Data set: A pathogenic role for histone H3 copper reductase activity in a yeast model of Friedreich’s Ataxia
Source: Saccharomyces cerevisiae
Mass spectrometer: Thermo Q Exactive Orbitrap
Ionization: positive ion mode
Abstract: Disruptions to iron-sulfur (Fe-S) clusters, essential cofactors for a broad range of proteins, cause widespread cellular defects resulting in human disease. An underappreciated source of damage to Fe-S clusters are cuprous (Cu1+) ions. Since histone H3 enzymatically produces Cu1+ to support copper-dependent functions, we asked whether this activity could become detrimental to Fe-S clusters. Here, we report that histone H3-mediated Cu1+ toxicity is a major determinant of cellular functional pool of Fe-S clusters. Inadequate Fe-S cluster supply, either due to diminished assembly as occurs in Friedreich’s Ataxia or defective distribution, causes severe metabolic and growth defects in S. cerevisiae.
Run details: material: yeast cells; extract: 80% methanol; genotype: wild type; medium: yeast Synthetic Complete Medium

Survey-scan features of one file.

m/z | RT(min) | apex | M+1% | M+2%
552.655 | 16.09 | 3.0e5 | - | -
418.739 | 16.09 | 2.9e5 | - | -
746.611 | 16.09 | 2.5e5 | 65 | 26
789.633 | 16.09 | 2.5e5 | 62 | 26
557.722 | 16.09 | 2.5e5 | - | -
94.906 | 16.09 | 2.5e5 | - | -
94.926 | 16.09 | 2.3e5 | - | -
178.899 | 16.09 | 2.1e5 | - | -
178.864 | 16.09 | 2.0e5 | - | -
176.860 | 16.09 | 2.0e5 | - | -
957.547 | 16.09 | 1.9e5 | - | -
918.520 | 16.09 | 1.8e5 | - | -
752.567 | 16.09 | 1.8e5 | - | -
669.668 | 16.09 | 1.7e5 | - | -
374.749 | 16.09 | 1.6e5 | - | -
178.937 | 16.09 | 1.6e5 | - | -
178.848 | 16.09 | 1.6e5 | - | -
618.690 | 16.09 | 1.4e5 | - | -
658.179 | 16.09 | 1.4e5 | - | -
862.592 | 16.09 | 1.3e5 | - | -
895.546 | 16.09 | 1.3e5 | - | -
376.762 | 16.09 | 1.2e5 | - | -
699.668 | 16.09 | 1.2e5 | - | -
922.594 | 16.09 | 1.2e5 | - | -
750.646 | 16.09 | 1.2e5 | - | -
888.590 | 16.09 | 1.1e5 | - | -
178.811 | 16.09 | 1.1e5 | - | -
75.405 | 16.09 | 1.1e5 | - | -
619.690 | 16.09 | 1.1e5 | - | -
276.954 | 16.09 | 1.1e5 | - | -
859.090 | 16.09 | 1.0e5 | 77 | -
185.069 | 16.09 | 1.0e5 | - | -
376.812 | 16.09 | 9.9e4 | - | -
578.201 | 16.09 | 9.2e4 | - | -
909.068 | 16.09 | 8.9e4 | - | -
376.867 | 16.09 | 8.5e4 | - | -
276.712 | 16.09 | 7.8e4 | - | -
627.179 | 16.09 | 7.3e4 | - | -
749.647 | 16.09 | 7.1e4 | - | -
869.579 | 16.09 | 6.7e4 | - | -
